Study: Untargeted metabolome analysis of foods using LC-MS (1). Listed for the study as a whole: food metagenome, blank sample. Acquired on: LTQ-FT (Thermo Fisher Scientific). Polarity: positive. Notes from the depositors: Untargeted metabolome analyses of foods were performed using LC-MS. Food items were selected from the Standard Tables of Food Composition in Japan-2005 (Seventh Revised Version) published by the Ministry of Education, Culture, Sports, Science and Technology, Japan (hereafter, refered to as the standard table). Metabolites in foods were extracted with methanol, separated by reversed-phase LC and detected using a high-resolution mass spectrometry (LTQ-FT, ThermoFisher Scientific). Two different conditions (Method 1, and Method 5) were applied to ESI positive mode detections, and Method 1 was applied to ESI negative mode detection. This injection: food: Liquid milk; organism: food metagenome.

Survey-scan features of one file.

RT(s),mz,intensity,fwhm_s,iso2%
867,929.177,3.7e3,17,-
867,458.610,3.5e3,41,-
869,838.134,9.0e3,52,-
869,836.130,8.8e3,35,-
869,657.087,8.0e3,50,-
869,487.164,6.2e3,63,-
869,781.081,5.3e3,26,-
869,749.151,5.3e3,11,-
869,753.143,4.9e3,23,-
869,859.110,3.5e3,31,-
869,685.458,3.3e3,36,-
869,547.205,2.9e3,15,-
872,649.219,1.9e4,193,-
872,921.229,1.1e4,73,-
872,748.637,8.9e3,40,-
872,560.112,7.5e3,78,-
872,827.169,4.8e3,36,-
872,1054.822,4.4e3,22,-
872,586.062,3.8e3,41,-
872,491.185,3.6e3,13,-
875,713.700,6.8e3,61,-
875,774.124,6.1e3,23,-
875,289.091,4.1e3,31,-
878,816.324,7.3e3,20,-
878,765.195,6.9e3,42,-
878,697.225,6.7e3,86,-
880,999.204,8.2e3,43,-
880,839.150,6.7e3,35,-
880,605.120,5.7e3,20,-
882,490.176,1.9e4,181,-
882,704.713,1.4e4,75,-
882,533.654,6.3e3,63,-
882,281.008,4.4e3,37,-
885,729.205,1.8e4,174,-
885,240.051,1.4e4,271,-
885,674.479,4.3e3,86,-
889,1124.106,8.4e3,29,-
889,705.263,6.5e3,24,-
889,207.159,3.3e3,30,-
892,807.173,7.9e3,234,-
